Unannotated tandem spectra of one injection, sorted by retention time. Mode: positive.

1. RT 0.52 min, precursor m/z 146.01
tall [over 20%]	79.0219,87.0447,107.0003,116.0056
medium [5 to 20%]	78.0140,86.0044,97.9952,115.9849,123.9916,124.9904,125.0105,134.9199
short [up to 5%]	76.9991,81.0176,114.9866

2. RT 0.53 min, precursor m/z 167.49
tall [over 20%]	78.0141,79.0219,108.0169,129.0131,134.9563,138.0183,144.9876,144.9977,150.9511
medium [5 to 20%]	99.0117,114.9866,123.9916,130.9821,152.9668
short [up to 5%]	84.9604,89.9405,90.0064,90.9484,134.9200,144.0014,149.0235,150.0916

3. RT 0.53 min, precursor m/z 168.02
tall [over 20%]	108.0169,129.0131,138.0183,144.9976
medium [5 to 20%]	78.0141,99.0117,130.9820,131.0073,150.0915
short [up to 5%]	79.0219,90.0060,122.0022,134.9562,144.9877,150.9512

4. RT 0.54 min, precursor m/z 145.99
tall [over 20%]	79.0219,87.0447,107.0004,116.0056
medium [5 to 20%]	78.0141,81.0177,86.0041,115.9841,123.9919,124.9900,125.0107,134.9198
short [up to 5%]	76.9989,97.9952,114.9863

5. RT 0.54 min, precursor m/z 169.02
tall [over 20%]	108.0169,109.0152,130.0112,131.0072,138.0183,139.0166
medium [5 to 20%]	78.0141,99.0117,100.0100,107.0859,122.0023,129.0131,145.9979
short [up to 5%]	90.9774,101.0058,123.1172,132.0053,144.9977,145.9857,150.9513,151.0943,151.1123

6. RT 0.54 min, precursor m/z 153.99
tall [over 20%]	79.0219,137.0600,150.9511
medium [5 to 20%]	78.0141,81.0177,114.9868,116.0056,117.0035,123.0088,123.9917,130.9822
short [up to 5%]	80.0254,107.0007,109.9592,124.0065

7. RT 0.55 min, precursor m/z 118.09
tall [over 20%]	118.0866
medium [5 to 20%]	86.0042
short [up to 5%]	76.9989,79.0218,95.0093,107.0004,116.0058

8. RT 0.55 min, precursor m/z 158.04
tall [over 20%]	79.0219,80.0212,80.0253,116.0056
medium [5 to 20%]	107.0003
short [up to 5%]	117.0032

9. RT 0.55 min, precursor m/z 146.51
tall [over 20%]	79.0219,107.0004,116.0056
medium [5 to 20%]	78.0141,86.0042,87.0447,115.9842,117.0033,124.9899,125.0107,134.9200
short [up to 5%]	76.9989,81.0177,95.0096,97.9948,108.9952,114.9867,123.9918

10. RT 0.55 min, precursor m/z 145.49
tall [over 20%]	79.0219,107.0004,114.9865,116.0056,123.9917,134.9199
medium [5 to 20%]	78.0140,86.0042,87.0447,90.9482,105.9811,115.9843,116.9095,124.9899
short [up to 5%]	76.9989,80.0253,81.0176,97.9950,125.0105,135.9185,137.9434

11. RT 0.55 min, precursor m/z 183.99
tall [over 20%]	79.0219,114.9866,123.9917,144.9880,150.9513,161.0101,166.0864,168.9618
medium [5 to 20%]	105.9811,134.9200,153.9931,167.9537
short [up to 5%]	118.9632,137.9778

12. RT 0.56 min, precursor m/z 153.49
tall [over 20%]	79.0219,116.0057,123.0086,150.9512
medium [5 to 20%]	101.0139,107.0004,109.0113
short [up to 5%]	78.0139,90.9483,105.9174,107.9984,109.9590,114.0034,114.9867,118.0164,120.9409,123.9917,125.0110,132.0139,134.9198,137.0600,141.0161

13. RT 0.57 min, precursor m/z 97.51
tall [over 20%]	76.9990,86.0042,95.0094
medium [5 to 20%]	79.0219

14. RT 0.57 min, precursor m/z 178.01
tall [over 20%]	107.9983,108.9966,116.0056,117.0033,118.0019
medium [5 to 20%]	99.9910,107.0003,119.0496,126.0087,127.0072,138.9981,148.0033
short [up to 5%]	78.9954,88.0004,88.0221,98.9931,137.9996,147.0054

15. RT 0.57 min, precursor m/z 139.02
tall [over 20%]	88.0006,108.9967,118.0020
medium [5 to 20%]	78.9953,79.0220,86.0042,87.0022,99.9913,107.0005,107.9982,108.0168,109.0107,109.0158,109.9929,116.0056,117.0033,121.0289,127.0071
short [up to 5%]	77.9971,97.0060,110.9920,131.0075

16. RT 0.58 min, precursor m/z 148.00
tall [over 20%]	78.0142,79.0219,84.0450,108.9967,114.9713,115.9703,118.0018
medium [5 to 20%]	107.9980,117.0037,127.0074
short [up to 5%]	78.9502,78.9953,80.0101,81.0176,99.9912,102.0551,116.0055,116.9830,126.9882,130.0294,130.0500,138.0133

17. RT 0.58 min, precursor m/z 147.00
tall [over 20%]	78.0141,79.0218,107.9980,116.0056,117.0035,137.0119
medium [5 to 20%]	81.0175,84.0815,86.0041,87.0018,107.0004,124.9903,125.0106,125.9895,126.0086,138.9156
short [up to 5%]	98.9926,115.9841,119.0013,123.9643,130.0864,139.9234

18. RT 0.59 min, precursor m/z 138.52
tall [over 20%]	86.0042,107.0004,107.9982,108.0169,108.9966,116.0056,117.0034,118.0019
medium [5 to 20%]	76.9989,77.9968,78.9952,79.0218,87.0021,88.0006,95.0095,96.0072,99.0119,109.0110,109.9930,126.0086,131.0070
short [up to 5%]	99.9911

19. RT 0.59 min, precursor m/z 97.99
tall [over 20%]	76.9990,86.0042,95.0094
medium [5 to 20%]	79.0219
short [up to 5%]	87.0047

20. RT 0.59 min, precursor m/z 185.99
tall [over 20%]	78.0141,79.0219,116.9643,125.9895,128.9509,146.9617,146.9859,147.9803,154.9472,155.9916,158.9532,172.9578
medium [5 to 20%]	113.9643,115.9545,116.9844,124.9912,125.9697,134.9948,138.9749,155.9549,162.9638,170.9634

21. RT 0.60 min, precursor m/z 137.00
tall [over 20%]	86.0042,107.0004,116.0056
medium [5 to 20%]	76.9989,95.0094,125.0108
short [up to 5%]	79.0219,97.9950,108.9951

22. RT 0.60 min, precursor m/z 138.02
tall [over 20%]	86.0042,107.0004,107.9982,108.0169,108.9952,116.0056,117.0034
medium [5 to 20%]	76.9989,77.9968,87.0021,95.0095,98.9929,99.0116,99.9901,126.0084
short [up to 5%]	79.0219,96.0073,97.9953,118.0002,125.0106,131.0067,138.0183

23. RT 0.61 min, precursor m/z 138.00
tall [over 20%]	86.0042,107.0004,107.9981,108.0169,108.9952,116.0056,117.0034
medium [5 to 20%]	76.9989,77.9967,87.0021,95.0094,99.9903,125.0109,126.0085
short [up to 5%]	79.0217,96.0071,97.9947,98.9930,99.0118,109.9926,118.0001

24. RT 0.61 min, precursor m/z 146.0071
tall [over 20%]	107.0004,116.0056
medium [5 to 20%]	79.0219,97.9951,123.9916,124.9901,125.0107
short [up to 5%]	76.9989,81.0177,86.0041,87.0445,114.9867,115.9845,134.9199

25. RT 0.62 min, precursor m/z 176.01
tall [over 20%]	107.0004,116.0056
medium [5 to 20%]	125.0108,137.0018,146.0070
short [up to 5%]	86.0042,97.9950

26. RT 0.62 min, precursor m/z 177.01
tall [over 20%]	107.0004,107.9981,116.0056,117.0033
medium [5 to 20%]	97.9950,125.0108,126.0086,132.9606,137.0017,137.9993,146.0069,147.0048
short [up to 5%]	76.9987,86.0042,98.9929,108.9951,116.9665,148.9557,149.0232

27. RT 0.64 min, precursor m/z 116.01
tall [over 20%]	75.0268,76.9989,86.0042,93.0372,95.0096,107.0004
medium [5 to 20%]	79.0219
short [up to 5%]	88.0763,98.0689,101.0718

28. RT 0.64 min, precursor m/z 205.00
tall [over 20%]	130.9820,144.9976,190.9853
medium [5 to 20%]	116.9665,162.9540,176.9697,192.9642,205.0011
short [up to 5%]	80.9457,112.9716,160.9750,174.9538

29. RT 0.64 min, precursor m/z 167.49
tall [over 20%]	130.9820,144.9976
medium [5 to 20%]	78.0141,108.0169,138.0183,144.0013,150.9512
short [up to 5%]	79.0219,114.9866,116.9665,126.9869,129.0130,129.9857,134.9563

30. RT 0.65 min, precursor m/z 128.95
tall [over 20%]	108.0169,128.9510
medium [5 to 20%]	88.9690,99.0117
short [up to 5%]	83.0862,100.0014,101.0056,111.0807,117.0222

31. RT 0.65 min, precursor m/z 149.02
tall [over 20%]	116.9665,149.0235
medium [5 to 20%]	80.9457,121.0288,146.9588
short [up to 5%]	79.0220,98.9561,115.9701,117.9662,118.9904,121.9671,130.9819,131.9537,136.9893,139.9589

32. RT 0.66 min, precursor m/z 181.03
tall [over 20%]	158.0171
medium [5 to 20%]	84.9605,101.0037,102.9996,111.9688,115.9703,129.9862,136.9521,144.0014,152.9518,156.0017
short [up to 5%]	79.9495,139.9631,157.0177,162.9736,170.9614

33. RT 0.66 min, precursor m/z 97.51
tall [over 20%]	76.9990,86.0042,95.0094
medium [5 to 20%]	79.0219

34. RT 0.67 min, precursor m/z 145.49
tall [over 20%]	79.0219,107.0004,114.9865,116.0056,123.9917,134.9199
medium [5 to 20%]	78.0141,86.0042,90.9483,97.9951,105.9812,115.9840,116.9095,124.9900,125.0107,130.9819
short [up to 5%]	76.9989,80.0253,81.0177,118.9673,122.0197,128.9511

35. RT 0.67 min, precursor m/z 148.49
tall [over 20%]	80.9457,116.9665,121.0288
medium [5 to 20%]	98.9560,115.9705,118.0018,118.9905,121.0398,131.9536,146.9591
short [up to 5%]	78.0141,79.0220,93.0343,114.9709,121.0651,121.9666,130.9675,130.9821,139.0088

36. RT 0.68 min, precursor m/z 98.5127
tall [over 20%]	76.9990,86.0042,87.0052,95.0094
medium [5 to 20%]	78.0001,79.0219,81.0706
short [up to 5%]	79.0549,90.9483

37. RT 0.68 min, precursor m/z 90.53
tall [over 20%]	76.9989,77.9885,79.0183,86.0042,88.0004,88.0050
medium [5 to 20%]	78.9954

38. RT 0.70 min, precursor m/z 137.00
tall [over 20%]	86.0042,107.0004,116.0056
medium [5 to 20%]	76.9989,95.0094,125.0108
short [up to 5%]	79.0219,97.9951,108.9952

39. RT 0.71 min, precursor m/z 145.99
tall [over 20%]	107.0003,116.0056
medium [5 to 20%]	79.0219,86.0041,124.9906,125.0108
short [up to 5%]	76.9991,78.0140,87.0448,115.9849,123.9915

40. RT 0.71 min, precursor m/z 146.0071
tall [over 20%]	107.0004,116.0056
medium [5 to 20%]	79.0219,86.0042,125.0108
short [up to 5%]	76.9987,87.0447,97.9955,115.9847,118.9674,123.9916,124.9902,134.9196

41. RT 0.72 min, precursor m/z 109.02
tall [over 20%]	76.9990,86.0042,95.0094
medium [5 to 20%]	78.0141,79.0219,81.0341,81.0706,88.0006
short [up to 5%]	78.9953,79.0549,82.0739,91.0549

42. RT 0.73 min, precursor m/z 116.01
tall [over 20%]	75.0268,76.9990,86.0042,93.0373,95.0096,107.0006
medium [5 to 20%]	79.0218,92.9490
short [up to 5%]	84.9605

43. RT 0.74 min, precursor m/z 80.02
tall [over 20%]	80.0212
medium [5 to 20%]	76.9990
short [up to 5%]	77.9885

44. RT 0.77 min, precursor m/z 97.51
tall [over 20%]	76.9989,86.0041,95.0094
medium [5 to 20%]	79.0219
short [up to 5%]	90.9482

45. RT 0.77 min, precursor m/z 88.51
tall [over 20%]	76.9989,86.0040
medium [5 to 20%]	79.0220
short [up to 5%]	77.9887

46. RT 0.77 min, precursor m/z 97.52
tall [over 20%]	76.9989,86.0041
medium [5 to 20%]	79.0219,95.0094
short [up to 5%]	90.9482

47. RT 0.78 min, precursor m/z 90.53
tall [over 20%]	79.0185,88.0050,88.0238
medium [5 to 20%]	84.9462,86.0042,87.0046
short [up to 5%]	76.9990

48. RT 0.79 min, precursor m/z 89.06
tall [over 20%]	77.9995,86.0041,87.0048
medium [5 to 20%]	76.9990
short [up to 5%]	79.0220,89.0605

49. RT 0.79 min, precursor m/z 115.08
tall [over 20%]	97.0653
medium [5 to 20%]	90.9483,91.9487,97.0289
short [up to 5%]	79.0552,89.9985

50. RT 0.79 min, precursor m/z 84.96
tall [over 20%]	84.9604,85.0291
medium [5 to 20%]	85.0654
short [up to 5%]	85.0517

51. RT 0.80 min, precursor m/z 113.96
tall [over 20%]	90.9483
medium [5 to 20%]	91.0581,108.9586
short [up to 5%]	79.0551

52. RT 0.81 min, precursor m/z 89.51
tall [over 20%]	77.9995,87.0047

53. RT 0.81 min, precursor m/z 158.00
tall [over 20%]	97.0081,106.9924,125.0028
medium [5 to 20%]	78.9976,79.0219,80.0252
short [up to 5%]	111.9688,158.0031

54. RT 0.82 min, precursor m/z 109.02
tall [over 20%]	76.9989,86.0041,95.0094
medium [5 to 20%]	79.0219,81.0340,81.0706
short [up to 5%]	78.0140,79.0549

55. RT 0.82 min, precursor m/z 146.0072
tall [over 20%]	107.0004,116.0057,118.9677
medium [5 to 20%]	77.0964,87.0446,89.0925,90.9483,105.9351,113.9639,115.8510,116.9520,117.9597,119.9751

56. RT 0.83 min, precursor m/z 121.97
tall [over 20%]	80.9457,98.9562,116.9666

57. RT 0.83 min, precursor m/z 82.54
tall [over 20%]	80.0352

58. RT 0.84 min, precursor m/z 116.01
tall [over 20%]	75.0268,93.0373
medium [5 to 20%]	76.9990,86.0042
short [up to 5%]	92.9488,107.0006

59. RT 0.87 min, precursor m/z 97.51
tall [over 20%]	76.9989,86.0040,95.0094
medium [5 to 20%]	79.0219
short [up to 5%]	90.9485

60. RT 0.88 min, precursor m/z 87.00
tall [over 20%]	77.9995

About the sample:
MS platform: Q Exactive
Study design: A mixture of 137 standard compounds at equimolar concentration was serially diluted tenfold from 10 uM to 100 pM to build a calibration curve. Each dilution series was injected three times on different days under identical conditions.
Sample: run type: standard; material: mixture of 137 standard compounds; dose: 10 nM; method: Q Exactive
Study: 137 Standarts QE No Background
